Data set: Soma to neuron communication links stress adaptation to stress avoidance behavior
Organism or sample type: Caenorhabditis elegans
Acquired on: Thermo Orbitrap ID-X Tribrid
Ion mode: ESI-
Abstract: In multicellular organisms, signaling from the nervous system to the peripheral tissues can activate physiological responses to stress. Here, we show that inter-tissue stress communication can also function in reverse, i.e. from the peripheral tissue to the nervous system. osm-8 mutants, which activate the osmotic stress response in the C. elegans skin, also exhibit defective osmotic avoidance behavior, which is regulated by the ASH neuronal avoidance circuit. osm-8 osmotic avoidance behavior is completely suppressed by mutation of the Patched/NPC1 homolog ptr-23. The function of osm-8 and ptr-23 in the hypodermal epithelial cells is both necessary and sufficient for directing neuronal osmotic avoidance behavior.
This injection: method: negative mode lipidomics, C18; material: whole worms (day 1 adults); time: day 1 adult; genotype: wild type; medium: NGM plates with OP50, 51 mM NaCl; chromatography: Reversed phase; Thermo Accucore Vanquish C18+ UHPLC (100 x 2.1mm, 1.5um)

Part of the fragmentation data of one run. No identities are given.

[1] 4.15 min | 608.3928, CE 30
534.357/0.821
348.876/0.323
309.281/1.000
150.815/0.362

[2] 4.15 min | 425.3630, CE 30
425.369/1.000
407.352/0.251
182.469/0.127
179.571/0.125
101.206/0.135
96.771/0.116
77.779/0.127
72.342/0.149
71.826/0.122
53.837/0.122
53.533/0.124

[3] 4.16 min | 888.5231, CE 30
814.510/0.411
654.247/0.379
468.017/0.349
431.354/0.305
399.319/0.375
281.250/1.000
279.234/0.513
241.218/0.750
129.854/0.333

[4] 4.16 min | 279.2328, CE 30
279.313/0.008
279.297/0.005
279.233/1.000
279.169/0.005
279.153/0.007

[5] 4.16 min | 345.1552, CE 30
345.153/0.500
103.925/0.192
95.050/0.242
87.009/0.420
59.014/1.000
57.035/0.329

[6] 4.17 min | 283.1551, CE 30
83.050/1.000

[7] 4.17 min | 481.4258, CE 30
481.431/0.111
423.380/0.021
285.271/0.058
284.268/1.000
283.264/0.302
214.050/0.022
197.041/0.025
196.038/0.106
140.012/0.022
59.014/0.020

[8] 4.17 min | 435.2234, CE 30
413.484/0.382
380.326/0.386
255.234/0.564
210.156/0.415
162.134/0.403
161.992/0.435
108.951/0.408
99.032/0.539
97.066/0.422
83.016/0.339
59.014/1.000

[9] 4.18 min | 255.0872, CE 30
255.233/1.000
255.201/0.037
255.162/0.009
254.221/0.005

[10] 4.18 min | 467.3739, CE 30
467.376/1.000
279.910/0.133
204.181/0.112
161.878/0.113
88.062/0.134
74.880/0.113
59.014/0.261

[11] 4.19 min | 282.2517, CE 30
282.251/1.000
246.292/0.045
175.081/0.042
149.955/0.047

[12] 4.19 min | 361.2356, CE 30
361.237/0.089
279.273/0.021
279.233/1.000
59.014/0.132

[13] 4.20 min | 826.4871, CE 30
826.491/0.551
712.082/0.150
464.320/0.165
339.009/0.156
301.218/0.188
283.265/0.406
281.248/1.000
196.037/0.165
157.952/0.183
152.996/0.150
140.013/0.273
111.045/0.170

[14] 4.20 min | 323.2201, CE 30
323.222/0.121
310.207/0.049
241.245/0.061
241.217/1.000
59.014/0.195

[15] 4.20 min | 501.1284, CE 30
441.107/0.327
427.443/0.150
425.078/0.557
59.014/1.000

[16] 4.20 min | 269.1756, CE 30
269.177/1.000
72.993/0.629
57.035/0.641
52.015/0.601

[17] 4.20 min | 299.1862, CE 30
299.190/1.000
217.004/0.442
87.009/0.624
59.014/0.917

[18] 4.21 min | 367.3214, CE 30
264.953/0.881
101.915/1.000

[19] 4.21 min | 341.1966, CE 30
279.231/0.348
255.197/0.347
116.996/0.293
114.086/0.312
59.014/1.000

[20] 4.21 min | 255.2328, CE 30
255.303/0.006
255.288/0.007
255.233/1.000
255.200/0.043
255.162/0.007

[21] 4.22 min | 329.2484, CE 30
329.247/1.000
308.122/0.120
285.261/0.124
143.072/0.189
87.009/0.152
59.014/0.379

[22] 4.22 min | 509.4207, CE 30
509.420/1.000
493.138/0.409
491.405/0.085
425.077/0.180
279.235/0.090
205.210/0.068
101.895/0.071
101.115/0.062
61.989/0.068
59.014/0.147

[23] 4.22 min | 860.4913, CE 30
860.483/0.209
464.319/0.269
409.455/0.178
301.219/0.476
283.265/1.000
281.249/0.292
277.185/0.216
196.038/0.262
140.012/0.281
115.040/0.238

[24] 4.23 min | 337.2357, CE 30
337.236/0.141
255.232/1.000
241.216/0.108
59.014/0.144
56.043/0.106

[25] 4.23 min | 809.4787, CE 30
349.136/0.382
281.249/1.000
279.234/0.374
267.232/0.564

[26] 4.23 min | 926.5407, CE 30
548.635/0.358
465.415/0.270
396.314/0.242
281.247/0.266
279.235/1.000
161.085/0.246

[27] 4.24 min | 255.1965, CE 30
255.233/1.000
255.201/0.036
255.163/0.007

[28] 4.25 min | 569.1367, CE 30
569.138/1.000
549.043/0.072
421.099/0.117
353.037/0.447
279.239/0.080

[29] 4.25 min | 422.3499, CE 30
327.010/0.057
241.874/0.049
128.828/0.047
108.973/0.045
61.988/0.081
59.014/1.000

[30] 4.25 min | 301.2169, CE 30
241.218/0.646
97.066/0.332
87.009/0.405
59.014/1.000
57.035/0.260

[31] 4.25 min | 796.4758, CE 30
796.474/0.858
725.870/0.320
313.282/0.312
301.218/0.744
269.249/1.000
267.177/0.413

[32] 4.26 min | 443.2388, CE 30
361.237/0.450
333.042/0.113
279.233/1.000
192.043/0.107
156.194/0.103
141.017/0.237
59.014/0.469

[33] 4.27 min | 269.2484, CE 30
269.249/1.000
72.993/0.073

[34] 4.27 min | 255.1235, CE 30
255.303/0.007
255.287/0.005
255.233/1.000
255.201/0.039
255.161/0.009

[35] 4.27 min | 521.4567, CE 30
521.457/0.664
279.233/1.000
175.941/0.628
164.816/0.546
145.052/0.531
133.147/0.511
61.988/0.576

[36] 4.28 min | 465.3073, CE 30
294.072/0.122
293.070/1.000
151.198/0.050
61.989/0.046
59.014/0.180
53.025/0.051

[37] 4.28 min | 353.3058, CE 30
353.310/1.000
257.360/0.247
225.312/0.191
180.694/0.195
147.975/0.228
115.342/0.208
107.716/0.256
69.597/0.186
59.014/0.235

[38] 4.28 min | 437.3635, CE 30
437.365/1.000
112.654/0.195
94.436/0.213

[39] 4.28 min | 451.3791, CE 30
451.384/1.000
360.965/0.096
154.936/0.092
121.030/0.116
75.918/0.086
63.086/0.083
57.038/0.085

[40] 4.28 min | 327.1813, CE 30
59.014/1.000
